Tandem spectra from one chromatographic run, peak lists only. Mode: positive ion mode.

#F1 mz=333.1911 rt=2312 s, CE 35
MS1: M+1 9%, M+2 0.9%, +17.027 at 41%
> 40 %	315.1147 / 297.1745 / 279.1441
10–40 %	261.2048 / 135.0909
≤ 10 %	234.2511 / 144.9621 / 249.1861 / 162.9196 / 243.1695 / 126.9847 / 316.2420 / 219.0485 / 193.1082

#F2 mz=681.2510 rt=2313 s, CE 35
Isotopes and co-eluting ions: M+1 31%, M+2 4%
> 40 %	249.2081 / 380.9298 / 543.0842
10–40 %	250.1061 / 363.1099 / 544.1198 / 650.3844
≤ 10 %	382.1051 / 364.1281 / 663.3100 / 664.1080 / 651.4135 / 525.3463 / 498.8242

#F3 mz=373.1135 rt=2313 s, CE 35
> 40 %	355.3301 / 343.0954 / 354.6984
10–40 %	211.1375 / 218.9858 / 363.9513 / 329.2414 / 325.0403
≤ 10 %	313.1651 / 197.0859 / 323.2255 / 327.2369 / 175.0966 / 352.1264

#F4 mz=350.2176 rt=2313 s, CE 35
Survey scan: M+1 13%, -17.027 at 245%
> 40 %	333.1662 / 332.2066
10–40 %	314.3873 / 315.0334 / 243.1890 / 305.0752 / 341.1797
≤ 10 %	287.1983 / 189.1551 / 331.1666 / 135.1138 / 153.0439 / 317.2426 / 263.1552

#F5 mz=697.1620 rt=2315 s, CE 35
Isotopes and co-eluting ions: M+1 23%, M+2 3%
> 40 %	535.1880 / 287.2308
10–40 %	665.3450 / 678.2508
≤ 10 %	526.3163 / 664.6128 / 679.2486 / 449.1838 / 675.4370 / 647.7640 / 225.1084 / 653.4815 / 659.4711 / 521.3452

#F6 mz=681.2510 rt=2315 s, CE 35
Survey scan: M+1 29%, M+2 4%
> 40 %	249.1048 / 380.9064
10–40 %	250.2001 / 543.1197 / 363.0569 / 382.0844 / 544.1950
≤ 10 %	650.5381 / 664.3469 / 663.5483 / 364.1132 / 651.3865 / 345.2911 / 526.3292

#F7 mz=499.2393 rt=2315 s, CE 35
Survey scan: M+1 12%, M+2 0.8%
> 40 %	481.4377
10–40 %	480.7618 / 335.2904 / 333.3400 / 463.4004
≤ 10 %	412.3938 / 445.3486 / 370.4135 / 261.1852 / 471.4174 / 275.0453 / 337.1323 / 355.2896 / 453.4997

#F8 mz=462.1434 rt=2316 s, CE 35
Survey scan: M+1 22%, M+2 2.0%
> 40 %	303.2229
10–40 %	301.1568 / 300.0612 / 377.2822 / 445.2621 / 234.1851
≤ 10 %	211.1622 / 212.0476 / 417.2870 / 374.3140 / 373.3076

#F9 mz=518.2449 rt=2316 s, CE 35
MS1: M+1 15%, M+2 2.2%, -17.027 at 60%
> 40 %	163.0288 / 500.4897
10–40 %	499.7752 / 501.2772 / 452.9348
≤ 10 %	338.9282 / 509.8256 / 355.3576 / 351.9955 / 483.0787 / 370.8031 / 506.6053 / 401.8275 / 490.3881

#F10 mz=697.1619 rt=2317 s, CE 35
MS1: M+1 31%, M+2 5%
> 40 %	535.0427 / 287.1035
10–40 %	678.1593 / 679.2448
≤ 10 %	665.4257 / 653.5670 / 448.9739 / 660.2157 / 662.1281 / 686.3867 / 389.0232 / 661.3723 / 336.3501 / 382.3210

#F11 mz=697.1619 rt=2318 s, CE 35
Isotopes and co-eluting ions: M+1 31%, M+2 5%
> 40 %	535.1110 / 287.0995 / 536.1454
10–40 %	288.1955 / 665.3773 / 449.2886
≤ 10 %	679.3256 / 666.3942 / 642.8123 / 680.6832 / 521.3743 / 672.4503 / 372.2164 / 522.0175

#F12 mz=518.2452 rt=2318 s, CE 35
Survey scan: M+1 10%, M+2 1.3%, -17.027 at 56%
> 40 %	500.2872 / 163.0890
10–40 %	339.1803 / 448.7504 / 482.4017 / 436.3908
≤ 10 %	501.0853 / 288.2476 / 325.1488 / 487.3401 / 387.2627 / 342.0313 / 310.1474 / 188.9494

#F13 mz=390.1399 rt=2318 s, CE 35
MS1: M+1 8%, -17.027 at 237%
> 40 %	372.2783 / 373.0633 / 355.2980 / 377.6757
10–40 %	343.0895 / 380.8459 / 291.2627 / 329.3357 / 340.9834 / 322.1500 / 362.9230 / 228.2393 / 164.9722 / 362.3176

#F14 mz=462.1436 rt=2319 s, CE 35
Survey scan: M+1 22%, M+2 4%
> 40 %	303.1906
10–40 %	377.2266 / 301.1550 / 300.0504 / 445.3657 / 234.1771
≤ 10 %	211.0009 / 212.1078 / 427.1000 / 349.1827 / 430.1530 / 417.3733 / 361.0422

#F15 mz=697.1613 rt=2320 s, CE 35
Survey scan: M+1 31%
> 40 %	535.0209 / 287.1369
≤ 10 %	679.2319 / 678.3494 / 665.4084 / 449.2582 / 643.4931 / 668.1705 / 526.4478 / 655.4420 / 521.4476 / 601.2409 / 209.1843 / 605.8951

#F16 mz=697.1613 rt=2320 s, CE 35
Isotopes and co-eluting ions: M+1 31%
> 40 %	535.1492 / 287.1510
10–40 %	536.2284 / 288.1373 / 665.4671 / 680.2233
≤ 10 %	449.2377 / 679.3991 / 666.4086 / 656.8513 / 565.3304 / 318.1281 / 688.8156 / 607.7853

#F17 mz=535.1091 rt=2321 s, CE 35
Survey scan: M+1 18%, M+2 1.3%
> 40 %	287.0668
10–40 %	449.1536
≤ 10 %	517.1899 / 516.4748 / 387.1566

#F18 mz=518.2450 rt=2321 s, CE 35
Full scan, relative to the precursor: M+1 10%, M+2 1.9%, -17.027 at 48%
> 40 %	163.0936 / 500.2965
10–40 %	510.3313 / 407.1251
≤ 10 %	355.2527 / 509.3918 / 320.3040 / 453.9904 / 486.2529 / 493.7853 / 356.3677 / 501.3172 / 387.2933 / 499.0406

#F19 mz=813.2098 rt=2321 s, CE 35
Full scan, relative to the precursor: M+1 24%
> 40 %	651.1899 / 271.0796
10–40 %	519.1336 / 795.2048 / 681.2857 / 794.5670
≤ 10 %	729.0013 / 753.5382 / 723.4439 / 457.4005 / 693.4448 / 593.5182 / 506.2932 / 663.1055

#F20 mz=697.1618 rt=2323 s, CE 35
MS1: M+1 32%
> 40 %	535.0689 / 287.1274
10–40 %	536.2144 / 680.3223
≤ 10 %	288.1087 / 679.3277 / 665.4905 / 413.2096 / 317.2372 / 671.5157 / 521.4284 / 653.8953 / 527.3623 / 449.3022

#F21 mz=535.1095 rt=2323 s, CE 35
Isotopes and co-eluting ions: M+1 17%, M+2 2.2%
> 40 %	287.1030
10–40 %	449.1266
≤ 10 %	517.2975

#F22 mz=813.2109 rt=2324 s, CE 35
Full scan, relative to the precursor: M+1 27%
> 40 %	651.2517 / 519.2128
10–40 %	271.1278 / 681.3154 / 795.2809
≤ 10 %	794.4191 / 609.2479 / 433.0459 / 717.2480 / 728.8913 / 669.0396 / 229.1716 / 776.1891 / 637.0919

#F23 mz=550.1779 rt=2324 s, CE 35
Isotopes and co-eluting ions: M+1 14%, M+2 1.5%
> 40 %	407.0436 / 338.9769 / 389.1022 / 424.9642 / 230.9533 / 248.9839
10–40 %	496.9864 / 303.1197 / 374.1853 / 320.9624 / 532.3602 / 531.2368 / 478.5768 / 370.9340

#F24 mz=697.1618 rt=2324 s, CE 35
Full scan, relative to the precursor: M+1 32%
> 40 %	536.1453 / 537.2784 / 287.1097
10–40 %	288.0153 / 437.0627 / 639.4891 / 617.3875 / 341.9577 / 679.5145
≤ 10 %	682.4821 / 499.9518 / 522.3284 / 570.2111 / 578.2116

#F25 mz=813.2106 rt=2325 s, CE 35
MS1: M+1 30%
> 40 %	651.2630 / 519.1436
10–40 %	271.0677 / 795.3376 / 681.1899 / 650.5908 / 750.4681 / 663.1824
≤ 10 %	433.2662 / 615.4737 / 765.9314 / 563.2778 / 730.2604 / 517.1670

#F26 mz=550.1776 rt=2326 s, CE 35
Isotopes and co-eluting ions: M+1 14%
> 40 %	424.8604 / 406.9742 / 388.9630 / 339.0579 / 230.9915 / 248.9131
10–40 %	320.7842 / 303.1042 / 496.9734 / 374.1963 / 532.1033
≤ 10 %	531.2746 / 479.0125 / 261.0489

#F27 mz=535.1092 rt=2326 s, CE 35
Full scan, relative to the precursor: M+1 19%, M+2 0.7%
> 40 %	287.0743
10–40 %	449.1494
≤ 10 %	517.2133 / 516.2401

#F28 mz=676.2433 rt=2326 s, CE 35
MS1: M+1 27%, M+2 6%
> 40 %	658.1179
10–40 %	627.9243 / 507.4664 / 488.3991 / 610.9158 / 657.1331 / 426.3386 / 546.4095 / 647.4635
≤ 10 %	327.1433 / 487.0999 / 621.9828 / 574.2628 / 344.9919

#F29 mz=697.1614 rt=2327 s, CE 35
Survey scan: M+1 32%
> 40 %	536.1816 / 537.1747 / 287.1869 / 288.2047
10–40 %	681.5557 / 680.0497 / 451.1011 / 439.7401 / 516.9092 / 655.3914 / 662.3110 / 318.2568 / 360.7573 / 331.3067

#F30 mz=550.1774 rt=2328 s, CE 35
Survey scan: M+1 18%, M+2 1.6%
> 40 %	407.0941 / 424.8959 / 389.0372 / 339.0056 / 230.9127
10–40 %	248.9230 / 496.9521 / 303.0024 / 321.0462 / 406.4344 / 374.2010
≤ 10 %	370.8258 / 199.0051 / 260.9893

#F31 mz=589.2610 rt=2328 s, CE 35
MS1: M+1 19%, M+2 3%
> 40 %	543.0995 / 249.1931 / 380.9927
10–40 %	363.1111 / 503.2018
≤ 10 %	571.2872 / 457.1243 / 380.1796 / 327.1185 / 558.2526 / 570.3538 / 456.3976 / 553.2585 / 305.9699

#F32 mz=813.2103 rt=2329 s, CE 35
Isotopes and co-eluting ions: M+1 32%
> 40 %	651.2653 / 519.2223 / 795.1159 / 681.0740
10–40 %	271.1844 / 652.1360 / 434.2116 / 682.2840 / 433.0837 / 698.3104 / 595.2807 / 796.1616 / 296.2994 / 338.2572

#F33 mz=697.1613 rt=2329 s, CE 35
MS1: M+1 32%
> 40 %	536.1098 / 537.1631 / 287.1659
10–40 %	671.7532 / 288.2213 / 535.2553 / 681.3499 / 680.5322 / 655.4796 / 289.1576 / 520.0235 / 566.0331 / 613.5106 / 658.1827

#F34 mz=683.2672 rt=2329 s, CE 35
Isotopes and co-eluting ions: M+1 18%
> 40 %	249.0960 / 543.0703 / 380.8655
10–40 %	664.6765 / 363.1958 / 665.4775
≤ 10 %	434.1749 / 652.3909 / 434.9221 / 271.1343 / 599.2324 / 562.6570 / 674.7354 / 543.8571

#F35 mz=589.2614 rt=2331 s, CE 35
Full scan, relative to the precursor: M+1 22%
> 40 %	249.1152 / 543.2061 / 380.9325
10–40 %	363.1076
≤ 10 %	571.4536 / 542.5521 / 503.2415 / 456.7979 / 412.9410 / 570.4772 / 558.3745 / 455.8381 / 457.4833 / 518.1155

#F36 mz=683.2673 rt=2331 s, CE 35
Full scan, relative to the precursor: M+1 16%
> 40 %	249.1641 / 380.9868 / 543.1691
10–40 %	664.2325 / 665.1627 / 363.0815 / 647.3038 / 652.4590
≤ 10 %	521.1888 / 566.7615 / 433.2351 / 379.7965 / 458.5130 / 563.1519

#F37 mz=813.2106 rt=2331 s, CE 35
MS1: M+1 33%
> 40 %	651.1678 / 433.2213 / 519.1508 / 271.1808 / 681.4117 / 795.1887
10–40 %	663.3455 / 520.4330 / 652.2636 / 796.3753 / 561.3002 / 434.2132 / 740.0226 / 337.2771

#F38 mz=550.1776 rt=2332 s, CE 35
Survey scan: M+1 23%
> 40 %	406.9159 / 424.8116 / 338.8986 / 388.9623
10–40 %	230.8472 / 320.8944 / 248.9760 / 302.9426 / 496.8873 / 374.1770
≤ 10 %	260.9611 / 478.9116 / 425.9829 / 340.0930

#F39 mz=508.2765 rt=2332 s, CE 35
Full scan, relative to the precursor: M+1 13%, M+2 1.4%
> 40 %	490.2921 / 258.7461 / 294.9851 / 151.1819 / 496.2971
10–40 %	364.1983 / 499.0602 / 427.8806 / 274.1377 / 361.2303 / 314.2405 / 427.2189 / 433.2222 / 293.1785

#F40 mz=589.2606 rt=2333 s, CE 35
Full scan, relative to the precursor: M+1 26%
> 40 %	543.1999 / 249.1265 / 381.0518
10–40 %	363.1616 / 503.0867 / 380.3445
≤ 10 %	571.4716 / 558.3882 / 457.2505 / 570.6790 / 502.0061 / 552.5311 / 249.7280 / 412.1392

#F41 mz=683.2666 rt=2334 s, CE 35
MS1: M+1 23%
> 40 %	249.1019 / 543.0714 / 380.9135 / 363.1622
10–40 %	665.2757 / 664.3365
≤ 10 %	271.0646 / 652.3676 / 459.3179 / 521.0982 / 587.3189 / 656.2567 / 512.4537 / 458.2743

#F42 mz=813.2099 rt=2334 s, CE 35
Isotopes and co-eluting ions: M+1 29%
> 40 %	651.2586 / 433.1307 / 271.1538 / 519.2148
10–40 %	595.0468 / 681.2374 / 795.2300 / 652.0967 / 434.3126 / 796.2585 / 595.9247 / 596.5328
≤ 10 %	682.3295 / 416.2009

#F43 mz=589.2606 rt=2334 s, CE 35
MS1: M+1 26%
> 40 %	249.1248 / 380.9195 / 543.0573 / 544.2313
10–40 %	363.1610 / 382.0916 / 250.1579
≤ 10 %	364.1730 / 572.3426 / 571.4005 / 428.2760 / 559.3011 / 458.5291 / 376.3228

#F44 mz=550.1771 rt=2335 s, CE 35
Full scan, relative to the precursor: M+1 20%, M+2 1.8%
> 40 %	406.8801 / 424.8359 / 338.8392 / 388.9388 / 231.0067
10–40 %	249.0037 / 302.9330 / 320.9711 / 496.9042 / 408.0779 / 374.1631 / 478.9915 / 339.9457 / 514.8978

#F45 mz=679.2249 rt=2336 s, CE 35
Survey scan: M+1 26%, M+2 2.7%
> 40 %	323.2484 / 311.1906 / 430.2127
10–40 %	660.3787 / 661.4512 / 341.1459 / 291.1632 / 355.1973
≤ 10 %	666.9227 / 647.1838 / 428.3550 / 635.1636 / 431.3255 / 559.2954

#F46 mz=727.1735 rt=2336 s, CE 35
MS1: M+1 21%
> 40 %	565.1138
10–40 %	317.0207 / 709.3237 / 708.4813 / 595.1885 / 717.2843
≤ 10 %	270.9987 / 433.1565 / 652.6165 / 631.0779 / 686.4171 / 663.1157 / 647.3354 / 712.2596

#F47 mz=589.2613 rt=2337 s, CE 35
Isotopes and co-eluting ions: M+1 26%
> 40 %	543.0917 / 249.1556 / 380.9222
10–40 %	544.1623 / 382.0985 / 363.0720 / 250.1730
≤ 10 %	572.6907 / 571.3678 / 572.0897 / 364.1449 / 558.3468 / 319.1561 / 458.4225

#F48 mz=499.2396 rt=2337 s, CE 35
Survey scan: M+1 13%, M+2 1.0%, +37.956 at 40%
> 40 %	481.3743 / 335.2306
10–40 %	463.3022 / 333.0116 / 480.7182
≤ 10 %	337.1732 / 412.2129 / 315.2027 / 482.5060 / 267.1895 / 490.0888 / 362.2224 / 445.4208 / 385.1642

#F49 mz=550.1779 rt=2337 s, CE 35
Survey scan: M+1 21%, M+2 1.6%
> 40 %	424.8939 / 338.8987 / 407.0403 / 388.9637 / 230.9438
10–40 %	302.9386 / 249.0680 / 496.9354 / 320.9315 / 374.1533 / 408.0260 / 406.4258 / 514.9960
≤ 10 %	371.0334

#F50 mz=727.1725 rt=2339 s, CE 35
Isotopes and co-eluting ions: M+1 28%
> 40 %	565.2299 / 317.0486
10–40 %	433.2181 / 595.1241 / 564.6237
≤ 10 %	712.7896 / 708.3891 / 321.0825 / 699.9041 / 651.1043 / 593.8026 / 482.1039 / 479.3467 / 690.3544

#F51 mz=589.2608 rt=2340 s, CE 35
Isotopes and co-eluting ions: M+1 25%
> 40 %	543.1092 / 249.0791 / 380.9044 / 544.1486
10–40 %	250.2550 / 363.2599 / 382.0456 / 572.3776 / 571.3493
≤ 10 %	364.2894 / 558.3470 / 580.6210 / 457.3137 / 541.0493

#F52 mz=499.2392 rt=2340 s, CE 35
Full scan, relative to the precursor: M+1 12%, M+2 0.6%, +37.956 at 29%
> 40 %	481.2196
10–40 %	335.1944 / 463.3018
≤ 10 %	367.1844 / 333.3583 / 455.3880 / 445.1184 / 434.3270 / 318.9980 / 337.2905 / 440.2266 / 412.2027 / 481.9820 / 475.2521

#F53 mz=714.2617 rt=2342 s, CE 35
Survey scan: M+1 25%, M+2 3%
> 40 %	678.9116 / 311.2260
10–40 %	323.2471 / 341.0935
≤ 10 %	678.1157 / 279.1963 / 231.0947 / 701.7362 / 537.3196 / 675.8083 / 696.9599 / 250.9435 / 696.0847 / 304.2270

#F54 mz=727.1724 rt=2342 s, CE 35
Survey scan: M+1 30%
> 40 %	565.1610 / 317.1845
10–40 %	566.2737 / 318.1802
≤ 10 %	479.1447 / 433.2441 / 271.2920 / 706.5848 / 598.7082 / 709.5509 / 607.2743 / 529.7858 / 689.0903 / 667.0112

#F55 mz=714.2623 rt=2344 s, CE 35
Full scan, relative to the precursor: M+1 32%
> 40 %	679.1368 / 311.1804 / 678.4605 / 341.0326
10–40 %	323.1921
≤ 10 %	695.2173 / 279.0425 / 472.4413 / 251.0096 / 639.5129 / 291.1099 / 681.4763 / 692.0958 / 382.0654

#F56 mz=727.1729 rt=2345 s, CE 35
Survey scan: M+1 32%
> 40 %	565.1244 / 317.1912
10–40 %	566.2549 / 709.4694 / 433.1754 / 595.2022
≤ 10 %	599.4736 / 629.6616 / 360.1862 / 359.3192 / 665.3124 / 479.0623 / 681.2448 / 692.1157

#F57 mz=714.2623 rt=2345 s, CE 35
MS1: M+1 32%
> 40 %	678.9221
10–40 %	311.1422 / 340.9330 / 323.2381 / 680.0792
≤ 10 %	312.3630 / 696.3622 / 342.0512 / 279.0091 / 568.5595 / 539.2189 / 291.1089 / 702.9847 / 324.2289

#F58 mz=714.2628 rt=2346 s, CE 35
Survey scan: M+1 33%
> 40 %	678.8864
10–40 %	311.1948 / 323.2141 / 340.9717
≤ 10 %	677.5202 / 279.1322 / 291.0878 / 473.0551 / 695.2721 / 251.1478 / 702.2714 / 355.9874 / 665.7318 / 623.7063

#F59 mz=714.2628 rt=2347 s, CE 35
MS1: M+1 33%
> 40 %	679.0006 / 311.2089
10–40 %	340.9843 / 323.2207 / 680.0343 / 678.3248
≤ 10 %	279.1562 / 312.2325 / 538.4214 / 341.9383 / 536.8305 / 247.2768 / 217.0983 / 480.9951

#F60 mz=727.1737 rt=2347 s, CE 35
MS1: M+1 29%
> 40 %	565.0911
10–40 %	317.1588 / 566.1537 / 318.1937
≤ 10 %	595.0226 / 433.2955 / 479.0107 / 461.0010 / 323.2991 / 434.2476 / 709.4401 / 577.1788 / 357.1865 / 611.2575

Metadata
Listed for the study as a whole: Petroselinum crispum, blank sample
Acquired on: LTQ-FT (Thermo Fisher Scientific)
Sample: cultivar: Paramount; tissue: root; organism: Petroselinum crispum; treatment: cultivation shelf grown
Study: LC-MS analysis of parsley
Accession: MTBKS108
